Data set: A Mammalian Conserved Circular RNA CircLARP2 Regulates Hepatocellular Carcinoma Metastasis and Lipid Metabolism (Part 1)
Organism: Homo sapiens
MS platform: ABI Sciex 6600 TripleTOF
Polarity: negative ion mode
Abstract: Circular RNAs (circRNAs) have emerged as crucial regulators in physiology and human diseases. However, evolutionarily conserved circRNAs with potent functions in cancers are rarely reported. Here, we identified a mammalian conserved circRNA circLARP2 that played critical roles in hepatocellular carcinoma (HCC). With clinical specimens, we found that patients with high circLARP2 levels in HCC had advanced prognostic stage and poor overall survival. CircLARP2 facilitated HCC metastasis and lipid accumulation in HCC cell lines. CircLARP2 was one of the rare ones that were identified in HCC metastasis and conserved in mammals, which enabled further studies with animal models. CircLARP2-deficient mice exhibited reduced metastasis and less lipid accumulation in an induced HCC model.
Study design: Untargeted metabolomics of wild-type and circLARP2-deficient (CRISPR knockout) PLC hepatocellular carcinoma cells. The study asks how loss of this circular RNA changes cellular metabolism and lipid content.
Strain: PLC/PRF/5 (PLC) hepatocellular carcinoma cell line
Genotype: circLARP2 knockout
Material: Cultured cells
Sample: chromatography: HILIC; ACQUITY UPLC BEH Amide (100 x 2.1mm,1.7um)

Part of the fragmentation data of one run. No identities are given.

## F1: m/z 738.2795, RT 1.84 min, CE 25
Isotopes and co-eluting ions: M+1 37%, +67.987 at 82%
m/z  intensidad
131.922  5
146.961  6
174.956  100
214.171  14
242.943  6

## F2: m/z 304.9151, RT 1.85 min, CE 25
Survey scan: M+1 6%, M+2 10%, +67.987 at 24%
m/z  intensidad
146.961  17
174.956  100
304.914  3

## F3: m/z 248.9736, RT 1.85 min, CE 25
m/z  intensidad
112.985  74
180.912  10
180.923  9
248.974  100

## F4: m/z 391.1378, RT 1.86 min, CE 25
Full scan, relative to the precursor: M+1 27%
m/z  intensidad
75.900  3
83.881  2
88.899  2
89.023  4
102.956  4
128.005  3
156.107  3
174.956  7
254.927  5
255.234  12
391.138  100

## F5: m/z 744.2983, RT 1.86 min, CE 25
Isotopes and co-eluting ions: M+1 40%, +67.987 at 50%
m/z  intensidad
90.982  5
95.011  4
112.985  100
124.133  5
180.973  9
301.905  6
519.845  5
603.605  5
625.319  6

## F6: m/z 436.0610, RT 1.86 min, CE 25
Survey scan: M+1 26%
m/z  intensidad
103.029  6
305.919  6
336.144  6
391.063  100
436.061  29

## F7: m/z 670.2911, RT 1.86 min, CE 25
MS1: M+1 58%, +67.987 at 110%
m/z  intensidad
146.949  4
146.961  30
174.956  100
508.995  5
593.489  5

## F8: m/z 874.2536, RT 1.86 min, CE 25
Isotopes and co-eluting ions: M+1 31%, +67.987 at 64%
m/z  intensidad
126.078  11
139.854  12
174.957  100
200.894  11
242.943  51
310.934  12
475.515  11

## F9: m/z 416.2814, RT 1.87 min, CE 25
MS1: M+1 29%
m/z  intensidad
97.719  52
112.985  84
280.921  100
293.083  66

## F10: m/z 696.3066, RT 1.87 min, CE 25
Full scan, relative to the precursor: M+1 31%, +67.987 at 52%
m/z  intensidad
123.836  8
146.961  15
150.925  8
174.956  100
465.827  9

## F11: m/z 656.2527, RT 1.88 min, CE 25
m/z  intensidad
112.985  16
255.233  11
270.018  10
325.119  11
452.285  12
596.285  18
656.253  100

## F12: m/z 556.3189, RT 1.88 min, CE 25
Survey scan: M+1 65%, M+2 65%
m/z  intensidad
132.013  13
174.956  15
269.931  15
281.250  100
331.266  99
506.331  41

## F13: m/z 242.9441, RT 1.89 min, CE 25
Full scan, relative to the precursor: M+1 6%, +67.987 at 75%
m/z  intensidad
146.961  25
174.956  100

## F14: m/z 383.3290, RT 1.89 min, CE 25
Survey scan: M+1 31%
m/z  intensidad
145.098  4
174.956  2
178.948  2
205.233  1
213.770  5
252.945  2
301.942  2
383.330  100

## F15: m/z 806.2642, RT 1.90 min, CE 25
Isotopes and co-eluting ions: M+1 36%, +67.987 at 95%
m/z  intensidad
146.960  9
159.809  8
174.956  100
242.944  37
301.950  8
556.062  8
581.327  8
792.040  9

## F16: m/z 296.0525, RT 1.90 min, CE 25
m/z  intensidad
112.985  100
113.496  17
159.979  49
164.927  20

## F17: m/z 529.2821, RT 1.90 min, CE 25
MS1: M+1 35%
m/z  intensidad
213.994  61
332.270  100
385.428  34
451.273  40
465.449  31
487.734  34

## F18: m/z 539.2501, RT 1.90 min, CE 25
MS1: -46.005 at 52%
m/z  intensidad
112.985  42
165.098  39
255.235  85
480.314  83
493.248  100

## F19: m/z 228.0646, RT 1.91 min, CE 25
m/z  intensidad
78.958  38
122.984  5
131.984  10
132.981  4
159.980  21
160.976  8
168.043  100
168.077  4
182.953  5
213.755  9

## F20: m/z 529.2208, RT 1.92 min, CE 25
m/z  intensidad
96.878  29
106.082  27
128.052  30
332.270  100
481.788  35

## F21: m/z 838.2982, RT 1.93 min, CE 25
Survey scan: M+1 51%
m/z  intensidad
112.985  100
180.973  28
248.960  24
372.847  13
532.553  13
685.741  14
687.013  15

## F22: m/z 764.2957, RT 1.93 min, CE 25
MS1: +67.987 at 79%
m/z  intensidad
137.100  3
146.961  7
155.129  4
174.956  100
215.265  7
242.945  9

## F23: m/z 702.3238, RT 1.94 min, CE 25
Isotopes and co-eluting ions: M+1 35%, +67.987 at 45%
m/z  intensidad
112.985  100
180.973  10
214.548  6

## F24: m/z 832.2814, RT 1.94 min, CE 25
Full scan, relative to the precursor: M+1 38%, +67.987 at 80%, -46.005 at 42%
m/z  intensidad
90.078  5
146.962  7
174.956  100
242.945  38
309.191  6
405.017  6

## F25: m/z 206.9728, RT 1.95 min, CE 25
m/z  intensidad
118.992  13
162.983  100
206.973  50

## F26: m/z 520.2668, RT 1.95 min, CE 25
m/z  intensidad
112.985  6
121.039  4
196.038  14
208.924  4
215.125  4
215.145  7
248.961  5
255.234  100
255.262  6
333.844  5
343.155  4
452.281  71

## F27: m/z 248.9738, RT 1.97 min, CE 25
m/z  intensidad
112.985  63
180.912  9
180.923  6
248.974  100

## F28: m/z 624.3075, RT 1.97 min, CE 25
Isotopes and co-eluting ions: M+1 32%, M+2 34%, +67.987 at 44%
m/z  intensidad
77.079  12
102.956  100
177.168  13
189.037  14
195.220  13
227.085  13
301.945  23
433.383  13

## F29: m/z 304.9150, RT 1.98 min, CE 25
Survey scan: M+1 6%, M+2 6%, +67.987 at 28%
m/z  intensidad
146.961  17
174.956  100
304.914  4

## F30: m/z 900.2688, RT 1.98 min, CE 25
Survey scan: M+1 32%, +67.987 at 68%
m/z  intensidad
112.985  9
145.931  8
174.956  100
215.980  16
242.944  61
310.934  13
510.986  9
634.775  11
709.784  9
750.723  9
